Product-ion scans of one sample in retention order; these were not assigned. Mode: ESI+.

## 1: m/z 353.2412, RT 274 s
353.2410 999
351.2098 90
337.2357 59
337.2012 66
335.2575 56
335.2183 85
335.1902 70
306.1556 80
299.2018 95
286.8351 60
267.7128 60
226.1713 60
211.1139 55
209.1373 63
208.0616 53
207.1317 74
199.1463 80
192.0678 84
183.1178 123
180.1017 63
171.1195 70
147.1160 108
146.0587 92
131.0878 83
119.0854 108
117.0670 56
113.0317 57
81.0681 111

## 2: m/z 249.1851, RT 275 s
249.1827 999
242.2171 85
231.1737 88
231.1277 66
219.0612 75
204.1890 110
204.0707 110
202.1118 141
201.7856 94
193.1116 66
191.0831 72
183.0168 85
175.1143 63
174.1077 78
161.1099 97
159.1147 72
153.1283 81
153.0928 163
138.0978 72
136.1234 94
135.1127 66
135.0762 94
135.0292 97
133.1049 110
131.0833 85
121.0995 78
108.0829 63
107.0870 116

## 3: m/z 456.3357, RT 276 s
456.3331 999
454.2876 239
454.2359 122
453.3368 205
439.3237 103
433.9583 81
343.2285 73
339.2288 76
264.1972 72
251.1697 72
245.1897 112
217.1299 107
216.1836 85
202.1646 78
185.1268 91
177.1324 73
173.1313 139
161.1315 169
159.1193 158
145.1023 99
144.1032 99
135.1152 142
123.1175 82
121.0983 96
109.1006 84
107.0848 79
85.0272 110
81.0693 84

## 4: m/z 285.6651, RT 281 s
283.1201 73
272.1540 583
271.1411 76
269.1512 67
263.1503 369
261.1497 67
260.1436 274
252.1432 130
251.1402 455
251.0990 60
242.1367 267
242.0746 56
236.1297 61
233.1309 424
224.1245 999
224.0796 69
215.1213 430
207.0500 81
206.1120 138
203.1064 80
200.1170 124
183.0857 70
173.1347 82
165.1001 56
163.0717 61
161.1327 56
137.0837 56
115.9822 57

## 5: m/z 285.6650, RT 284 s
283.1637 223
275.1611 236
274.1590 611
272.1613 364
263.1501 206
262.8528 94
261.1483 146
260.1469 467
254.1588 86
251.1430 328
251.1061 86
245.1325 81
242.1364 371
236.1345 157
233.1295 757
224.1260 999
217.0691 103
215.1221 302
207.0547 107
206.1100 154
200.1140 111
193.1077 81
185.0943 86
147.1199 103
136.0473 96
135.1185 103
119.0856 99
91.0529 84

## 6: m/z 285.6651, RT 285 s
283.1629 194
275.1482 111
274.1569 216
272.1585 198
271.1186 75
263.1508 285
260.1450 343
251.1407 226
242.1388 113
233.1293 339
233.0833 83
227.1857 75
225.1268 109
224.1234 999
219.0547 95
215.1200 502
209.1264 81
209.0623 97
206.1207 161
203.1103 101
197.1069 77
196.1028 75
190.8892 89
178.0987 111
169.0961 111
159.1148 135
135.1181 91
121.0981 133

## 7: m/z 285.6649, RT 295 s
283.1652 60
274.1543 249
272.1543 500
269.1077 66
263.1487 319
262.7821 61
261.1593 71
260.1437 126
251.1472 51
245.1408 141
242.1327 177
233.1290 648
227.1387 78
224.1263 999
224.0903 90
218.1278 92
217.0731 56
215.1183 562
206.1091 124
205.0999 60
197.0763 60
196.0906 88
193.0175 51
192.0962 98
190.0942 85
183.0853 65
179.0934 66
178.0941 55

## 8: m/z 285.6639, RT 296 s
283.1624 63
274.1575 133
272.1557 313
270.7246 53
269.2083 53
269.1048 65
263.3318 52
263.1487 91
262.8897 48
262.8090 62
260.1476 73
251.1405 128
242.1317 84
233.1293 401
224.1254 999
217.0864 56
215.1210 446
212.1200 52
209.1243 67
206.1127 110
203.1028 69
200.1154 86
196.0938 73
190.0987 83
187.0882 70
184.1004 47
137.0548 56
83.0919 54

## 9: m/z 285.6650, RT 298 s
274.1573 208
272.1562 434
267.1414 57
263.1501 506
260.1472 103
254.1475 380
253.8661 100
251.1501 59
242.1367 397
234.1367 62
233.1315 775
227.1410 56
224.1246 999
219.1080 75
218.1278 49
215.1196 449
209.0551 49
206.1116 164
197.1134 82
196.0954 68
190.0718 55
189.0900 61
175.0333 62
159.1183 64
133.1042 67
111.0811 98
107.0901 50
95.0884 67

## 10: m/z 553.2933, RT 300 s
553.2939 999
551.4000 33
551.3266 32
551.2764 23
550.3549 26
550.2893 18
536.3624 21
502.2943 39
391.2775 27
331.1926 26
274.1029 38
243.1434 19
213.1630 21
201.1678 18
189.1627 18
188.1524 25
187.1514 27
183.0635 33
169.1008 23
161.1299 23
159.1169 21
145.1033 32
144.1025 43
130.0866 45
130.0576 19
122.0268 21
121.1030 19
85.0292 44

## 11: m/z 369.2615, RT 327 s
369.2628 999
367.3327 21
367.2673 35
355.2728 21
354.1821 16
353.2490 16
351.2157 13
351.1844 11
350.2392 14
350.1007 12
349.3113 18
313.1669 14
266.1873 11
261.1572 11
254.2021 24
245.1556 16
213.1578 11
163.1118 16
162.1169 12
161.1302 23
159.1206 16
147.1183 15
145.1015 12
139.1153 12
122.1033 13
115.0609 11
96.0921 12
85.0332 18

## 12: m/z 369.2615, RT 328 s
369.2617 999
367.3337 84
367.2864 39
367.2157 68
367.1540 37
355.2652 28
350.3108 22
349.3147 21
349.1927 24
344.2011 22
333.2897 22
332.8706 23
332.2949 43
324.1959 19
310.2088 19
281.1875 21
270.1381 23
241.1442 20
193.1208 29
179.1073 18
175.1442 16
171.1111 21
167.0687 21
163.1033 18
135.1179 20
133.0974 24
86.0945 18
85.0261 49

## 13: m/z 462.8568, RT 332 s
461.2882 104
461.2694 102
460.2772 102
445.2536 59
437.3547 62
436.8443 222
436.3412 473
435.8400 999
435.7898 58
427.8481 184
427.3271 163
426.8327 414
418.8321 193
418.3317 231
417.8320 147
412.3148 58
409.3261 97
289.2246 79
271.2044 166
253.1945 135
227.1391 57
209.1217 57
195.1150 70
185.1326 83
173.1323 64
161.1344 98
145.0998 60
107.0865 61

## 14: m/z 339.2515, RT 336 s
339.2532 999
337.2426 98
337.0909 49
333.2182 39
331.1346 31
323.1808 35
321.2384 49
318.6562 52
318.1586 167
318.1249 48
317.1529 65
274.1400 39
265.1545 40
257.1967 33
253.0762 30
242.0675 87
233.1167 30
224.0607 98
201.1241 40
186.1283 38
183.0491 31
181.1027 64
180.1035 403
162.0894 30
135.1193 44
134.0952 32
119.0872 35
110.9423 32

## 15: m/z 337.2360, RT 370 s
337.2325 999
335.2255 182
335.1322 74
326.1621 76
319.8820 115
318.7111 63
317.2326 63
309.7052 68
307.1973 119
304.1307 111
299.2287 68
277.2246 88
266.1759 80
265.1766 111
257.1517 74
234.1438 74
225.1567 113
221.1560 61
217.1061 113
210.0438 82
187.1475 80
181.0509 65
177.1662 61
163.1449 68
151.0754 68
147.1195 70
117.0723 61
107.0859 94

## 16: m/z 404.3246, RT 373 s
404.3275 999
402.7726 61
402.2657 109
386.2413 84
386.1759 59
385.1646 119
382.2067 62
381.7231 62
369.2902 61
360.3423 105
358.3108 73
354.2050 59
341.2323 59
337.2567 89
331.3152 126
329.2105 69
315.1011 66
303.2317 62
266.0691 66
231.1454 61
229.1461 59
222.1550 87
187.1452 123
139.1484 59
136.0329 61
135.0878 73
133.0969 75
131.0835 78

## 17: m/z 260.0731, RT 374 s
260.0717 973
246.0510 91
245.0484 999
240.1466 56
230.0268 102
228.0448 88
226.0763 70
216.0539 82
212.0787 51
204.0456 70
203.1868 75
203.0400 226
202.1118 51
202.0315 58
201.1642 63
201.1058 82
201.0477 56
200.0679 61
189.0912 102
177.7848 70
177.1569 61
175.1441 65
170.0610 51
165.0600 56
161.1313 56
131.0071 68
127.0744 56
108.1026 82

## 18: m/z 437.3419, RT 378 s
437.3389 999
435.3280 339
421.3490 180
419.3322 216
417.3260 213
382.2651 175
381.2838 319
353.2345 185
335.2406 211
247.0554 213
215.1837 185
203.1802 285
201.1635 149
201.1264 162
189.1349 200
177.1625 236
163.1428 151
161.1308 349
159.1155 334
145.1020 208
135.1137 231
131.0858 180
123.1181 182
121.1019 170
119.0833 229
109.0994 157
107.0860 157
95.0872 149

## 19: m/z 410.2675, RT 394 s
410.2663 999
408.3166 107
408.2783 128
408.2480 91
391.2476 69
375.2959 91
357.2837 71
337.1975 77
336.2308 94
318.9136 56
275.1649 66
267.2036 51
257.2583 68
256.2664 217
243.2079 50
243.0345 59
239.2558 113
238.2534 386
238.2141 80
201.1364 65
201.0566 51
192.1134 62
189.1698 53
187.1474 56
169.0988 59
155.0104 74
131.1183 54
123.1152 50

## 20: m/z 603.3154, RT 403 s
601.4265 77
601.3224 83
600.3986 82
600.3398 106
583.3445 70
515.2959 86
511.2574 198
415.3158 73
413.2679 165
356.2551 77
318.0696 166
317.0636 999
317.0258 97
281.0436 397
243.0259 70
225.0151 118
215.0506 93
214.0480 438
207.0048 470
204.0792 137
193.0676 77
192.0636 95
183.0059 80
173.0211 110
171.0047 98
146.0585 64
127.0398 291
98.9863 148

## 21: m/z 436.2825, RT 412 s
436.2869 999
434.2715 162
417.2601 102
384.3353 101
383.3295 234
369.2870 109
282.2801 157
264.2652 256
247.1695 102
243.2108 115
217.1943 109
205.1947 146
203.1787 194
201.1672 105
191.1804 112
189.1647 198
185.1336 153
173.1308 168
155.0093 142
149.1326 129
147.1156 110
146.1049 104
137.1344 137
135.1186 98
129.0698 94
121.1012 150
119.0853 170
109.1033 159

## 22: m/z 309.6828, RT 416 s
307.6732 180
307.1812 217
307.1262 104
299.1767 113
298.6768 455
298.1724 999
296.1756 212
289.1855 108
288.6899 74
287.1694 208
269.0844 97
266.1487 152
259.1614 136
258.1530 80
257.1508 123
249.1493 189
248.1401 243
232.1501 76
225.1364 104
217.1414 108
199.1249 102
197.0934 104
190.1065 76
175.1476 82
133.1028 104
121.0999 320
119.0829 76
97.9902 82

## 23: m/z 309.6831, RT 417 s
309.6846 157
308.1684 243
307.1761 289
299.7145 121
299.6828 178
299.1790 564
298.6758 653
298.1747 999
296.6790 239
296.1835 118
295.6744 592
289.2010 157
288.1718 150
287.1625 310
284.2532 143
284.1651 121
267.1631 193
259.1589 175
258.1576 146
257.1469 253
248.1443 603
226.1467 128
211.1775 121
202.1067 139
180.0995 125
175.1560 121
145.1063 161
138.0663 125

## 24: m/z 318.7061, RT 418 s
317.0749 77
316.7083 168
316.3202 107
316.2031 307
308.2066 105
307.6997 338
307.1970 999
307.1197 77
306.6764 140
306.1724 252
301.2497 123
295.6855 211
295.1668 532
286.6853 76
283.1536 312
282.1353 84
266.1716 135
257.1650 104
251.1447 99
248.1632 84
239.1473 84
230.1577 87
201.1630 172
161.1322 79
159.1159 107
157.1032 92
149.1303 75
145.0995 120

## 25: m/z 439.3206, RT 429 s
439.3179 999
437.3504 208
395.3330 242
393.3141 216
255.2100 239
249.1789 268
247.1633 296
233.1491 194
217.1584 307
203.1805 501
201.1644 452
192.1833 196
191.1786 379
189.1661 632
187.1485 393
178.1672 199
177.1632 299
169.0254 191
163.1466 230
161.1343 324
149.1343 330
147.1149 293
135.1148 333
133.0993 265
121.1026 256
119.0870 290
109.1031 225
107.0865 290

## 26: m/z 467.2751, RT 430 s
467.2797 446
465.2989 146
464.3120 113
451.3358 70
444.0768 93
411.3660 148
411.3221 63
396.1898 60
283.2171 60
247.0590 172
229.0460 525
221.2267 66
214.1699 56
199.1494 63
190.1325 61
189.1281 333
187.1443 59
183.1161 68
173.1340 64
173.0208 283
171.0053 96
155.0103 999
149.0981 267
138.0895 81
109.1025 113
98.9837 503
95.0847 89
83.0874 55

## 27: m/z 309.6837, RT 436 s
307.6816 75
300.1917 65
299.7033 107
299.1950 180
298.1831 169
296.1662 87
292.2262 132
289.1693 62
288.6863 110
287.1686 116
278.1604 103
277.1520 92
275.1606 213
269.1515 148
267.1562 142
266.1526 999
257.1482 554
248.1410 189
240.1629 116
231.1531 67
225.1167 81
216.1080 70
204.0956 65
184.0742 73
177.1564 68
173.1314 67
121.0992 108
109.1003 80

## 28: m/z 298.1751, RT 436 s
298.1707 607
296.6739 500
287.1731 770
280.7077 446
279.2443 607
268.1770 500
266.1519 999
265.8836 500
258.1637 648
257.1487 554
252.1003 432
248.1443 904
246.1575 432
241.1081 432
238.1147 459
229.1281 446
227.1098 500
206.0212 500
201.0466 567
177.1649 635
176.1348 446
175.1050 459
175.0327 567
162.9492 432
143.0358 446
139.1509 446
123.0836 567
95.0511 594

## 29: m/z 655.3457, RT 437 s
655.3464 37
564.3104 27
563.2977 104
319.0640 37
318.0659 97
317.0628 999
299.0535 33
281.0417 183
247.2439 31
243.0260 100
225.0150 33
207.0064 225
183.0048 33
173.0217 100
171.0052 65
155.0098 47
127.0390 78
109.0270 53
98.9828 57

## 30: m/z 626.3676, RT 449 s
626.3685 999
624.4451 25
624.4051 38
623.3535 38
623.2697 25
608.3597 45
535.3236 63
534.3209 175
517.3132 25
310.3089 54
293.3062 75
292.3005 425
287.0721 53
286.0696 678
268.0559 48
243.0211 56
242.2844 40
225.0237 31
224.9996 28
207.0081 91
171.0033 41
166.0251 27
165.0918 31
152.0693 43
127.0347 27
121.1004 28
98.9829 30
86.0620 34

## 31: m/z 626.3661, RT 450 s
626.3649 999
624.4770 22
623.4417 19
623.0306 48
608.3707 27
606.3491 24
568.3295 22
535.3217 67
534.3210 198
516.3198 23
391.2856 26
390.2762 81
355.2167 27
310.3076 65
293.3039 77
292.3003 345
288.0756 20
287.0730 66
286.0698 684
268.0554 34
251.0526 20
250.0488 31
243.0305 61
225.0163 40
207.0070 25
152.0721 23
127.0371 21
109.0280 24

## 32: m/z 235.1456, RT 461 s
235.1455 701
232.1390 97
217.1443 115
217.0492 72
216.1319 68
215.0960 104
212.1098 111
207.1316 172
202.1308 129
201.0603 90
198.1282 999
190.0433 280
189.1180 223
185.0321 201
178.0879 172
173.1348 75
170.1141 726
167.0230 334
164.1101 115
163.1505 101
163.1129 101
149.0110 313
133.0436 79
131.0000 442
112.0278 291
111.0778 119
104.0566 115
83.0862 104

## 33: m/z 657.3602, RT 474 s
657.3656 58
566.3134 55
565.3145 189
384.2125 22
383.2040 87
319.0704 21
318.0700 78
317.0620 999
299.0539 52
282.0414 32
281.0417 171
263.0300 29
245.0412 25
243.0262 156
208.0069 26
207.0058 310
183.0035 42
173.0215 158
171.0049 80
155.0087 75
127.0396 64
109.0273 39
98.9848 124

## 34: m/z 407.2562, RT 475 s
407.2518 75
405.3437 36
405.3225 43
405.2854 42
389.3129 57
388.2845 53
387.2902 352
373.2846 42
371.2926 50
369.2840 165
356.2546 76
355.2644 168
338.2686 50
337.2525 98
319.2432 55
295.2697 37
261.1877 79
241.1901 49
241.1589 47
230.1406 36
213.1615 44
187.0372 253
169.0256 999
147.1145 42
137.1357 76
123.1159 64
113.0007 458
95.0843 52

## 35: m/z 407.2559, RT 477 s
407.2557 193
405.3508 62
405.3196 63
405.2601 90
404.3493 30
391.3296 78
387.2888 40
371.2785 30
371.2099 48
369.2773 32
355.2597 86
353.2024 31
221.2249 105
189.1658 32
187.0344 344
185.0196 37
169.0260 999
159.1153 33
149.1293 40
149.0587 45
145.1037 44
123.1156 90
115.0666 29
112.9992 397
109.0949 29
107.0827 34
83.0871 40
81.0689 56

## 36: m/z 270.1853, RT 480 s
270.1821 999
266.1802 109
260.1691 176
255.2191 173
248.1859 165
246.1435 372
244.1487 94
240.1441 98
239.1737 176
237.1388 105
230.0786 98
228.2293 180
225.1333 248
221.1605 131
215.1626 293
214.1574 793
212.1434 154
211.1226 116
187.1512 94
186.9455 109
186.1212 94
185.1856 94
177.0127 90
172.1145 165
161.1273 101
151.1382 94
137.0517 94
81.0575 94

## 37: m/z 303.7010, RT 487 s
301.1922 73
293.1925 145
292.6936 366
292.1935 999
289.6890 114
281.1865 66
280.6880 314
272.1785 110
269.1229 68
263.1795 88
260.1732 252
242.1629 61
234.1543 84
233.1553 84
224.1501 107
215.1510 95
199.1284 87
193.1119 65
191.1275 66
190.1570 61
175.1460 85
147.1196 87
143.0359 61
135.1184 58
123.1195 81
121.1003 73
109.1015 117
95.0878 70

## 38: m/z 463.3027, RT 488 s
463.3034 999
445.3708 6
443.3357 6
431.2935 5
427.3535 10
424.3339 5
377.1912 12
375.2385 6
350.2148 5
338.1627 7
337.2807 12
337.1573 7
242.1333 6
203.1788 8
191.1030 12
186.0870 7
177.1627 7
175.1490 13
167.1107 5
151.0756 8
149.0977 8
143.0839 5
142.0574 6
123.1204 6
121.1046 6
95.0866 6

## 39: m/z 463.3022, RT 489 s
463.3031 999
461.3659 9
461.2760 7
460.2816 6
443.3562 8
427.3229 23
425.3429 7
410.3555 6
377.1922 10
337.2771 14
337.1617 8
317.2433 7
227.1797 6
219.1723 6
215.0892 6
201.1651 8
191.1074 12
186.0841 6
183.0410 7
171.0628 6
156.0757 7
153.1259 11
151.0755 28
147.1159 6
145.1002 6
135.1150 6
127.1129 8
83.0894 8

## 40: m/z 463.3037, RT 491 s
463.3034 999
461.3538 12
461.1833 8
443.3510 20
430.3373 7
429.3343 8
427.3165 20
407.7066 7
377.1870 23
342.2411 8
337.2694 9
337.1573 7
317.2418 16
307.1468 7
254.9688 7
205.1218 12
199.0934 9
191.1051 20
184.0736 12
183.0393 11
175.1481 10
157.0972 7
156.0618 7
155.0085 9
151.0741 32
140.0652 11
135.1186 11
123.1154 9

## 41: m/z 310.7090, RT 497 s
308.7061 157
308.2036 370
300.2028 71
299.7034 266
299.2008 999
299.1104 48
296.6971 86
293.2650 92
292.2625 527
292.2176 48
290.1945 59
288.1965 34
287.6913 89
264.2684 77
258.1782 37
249.1696 302
240.1641 555
231.1592 222
222.1834 38
191.1273 42
161.1305 40
159.1188 97
137.1327 34
121.1033 71
109.1020 51
97.9917 162
95.0859 88
81.0705 50

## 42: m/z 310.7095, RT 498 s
310.7105 37
308.7074 105
308.2081 209
300.2003 101
299.7021 317
299.2007 999
297.2003 110
296.6936 71
292.2632 188
291.2090 33
290.1979 41
288.1936 59
287.6910 95
258.1752 100
249.1686 190
240.1645 639
231.1579 182
205.1427 36
189.1650 37
175.1477 38
161.1313 45
159.1172 37
147.1172 41
137.1370 40
121.1028 36
119.0849 36
97.9910 84
95.0867 47

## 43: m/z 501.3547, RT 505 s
501.3557 999
499.8336 8
499.3708 36
499.3283 101
499.2802 10
499.2422 11
498.3665 24
483.3416 9
481.3479 7
477.2325 7
462.2674 8
460.0923 8
452.3184 8
425.3526 7
408.3307 9
405.1922 8
365.7538 7
349.1649 8
307.2270 13
294.2756 8
254.1416 15
243.2107 8
227.1818 13
177.1164 7
175.1575 9
163.0447 9
123.1182 15
95.0840 12

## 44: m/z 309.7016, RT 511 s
309.7048 80
308.1922 45
307.7043 99
307.1994 170
300.7007 61
299.1973 169
298.6951 256
298.1940 999
295.6906 53
286.6826 111
266.1682 70
257.1665 103
248.1600 468
239.1558 453
231.1685 69
230.1510 158
181.1013 59
175.1521 63
171.0896 42
161.1354 42
154.0637 43
149.1336 41
145.0782 42
139.1109 60
135.1197 85
125.1320 46
116.0034 42
97.9920 68

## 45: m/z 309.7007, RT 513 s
307.7006 139
307.1991 321
299.1983 92
299.1344 38
298.6909 196
298.1915 999
296.1860 69
295.6964 104
287.1879 40
286.6872 163
277.1337 40
275.1782 39
269.2882 38
266.1737 182
257.1682 317
248.1610 280
243.1755 40
239.1553 450
230.1503 123
213.1556 38
199.1497 39
185.1116 40
158.0904 41
145.0997 54
143.1279 41
139.0225 42
135.1151 59
119.0853 40

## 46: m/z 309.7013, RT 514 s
309.7001 59
308.1935 47
307.7051 90
307.1989 199
299.7005 46
299.1892 97
298.6927 281
298.1944 999
296.1920 39
295.6870 148
289.1935 65
287.1889 65
286.6834 122
275.1765 45
267.1802 38
266.1692 59
257.1620 59
248.1572 293
239.1552 206
230.1533 49
149.1369 36
135.1191 52
131.0849 39
111.1156 54
109.1008 41
97.9918 54
93.0703 52
85.0990 50

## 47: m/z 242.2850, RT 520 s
242.2815 999
219.0828 57
219.0005 69
200.1567 62
199.0605 39
194.0873 52
185.1349 44
163.1485 62
158.0623 67
127.0736 62
121.0601 69
107.0794 54
98.1075 76
85.0984 42

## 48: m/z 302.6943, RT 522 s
301.1408 76
300.1868 137
292.6925 115
292.1856 254
291.6847 427
291.1876 999
291.1147 84
288.6909 91
282.1358 126
280.1756 258
271.1555 119
269.1482 61
240.2684 61
232.1483 71
222.1446 100
215.1790 87
201.1629 91
199.1498 65
184.0670 98
172.9482 74
170.0523 63
166.1210 93
162.0493 91
161.0462 78
159.1159 154
158.1120 65
147.1135 78
133.1020 61

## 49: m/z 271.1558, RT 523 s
271.1579 999
269.2451 100
252.2693 106
249.1255 87
241.1463 74
238.2239 119
226.1530 106
220.2142 116
219.0045 103
197.0661 148
188.9903 77
171.0278 116
164.9076 180
156.0378 106
149.0111 170
147.0332 125
140.9849 154
135.1193 103
128.0450 100
121.1036 145
114.1383 90
109.0975 106
101.0240 80
99.1138 90
85.0982 80
85.0274 103
84.0895 100
81.0668 71

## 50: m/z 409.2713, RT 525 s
409.2744 180
407.3654 36
407.3336 154
398.2186 24
333.2735 23
297.2791 105
283.1602 22
277.1550 22
222.2323 25
221.2244 63
192.1281 21
189.1594 24
170.0303 50
169.0261 999
161.1262 21
155.1845 24
155.0117 24
147.1108 36
145.1426 22
125.1299 21
123.1235 21
121.1027 44
112.9998 519
111.1181 26
109.0994 22
97.1024 52
95.0866 48
75.0459 28

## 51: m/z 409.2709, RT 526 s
409.2705 296
407.3342 69
407.2850 30
298.2617 22
297.2751 94
289.2450 28
253.2690 22
177.1661 22
171.0342 29
170.0336 76
169.0255 999
149.1358 30
139.1488 38
137.1340 32
131.0117 29
125.1310 46
123.1228 27
113.0001 418
111.1181 65
97.1027 80
83.0830 22
81.0703 36

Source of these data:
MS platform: maXis
Run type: pooled QC
Dataset: CalTech murine model autism study
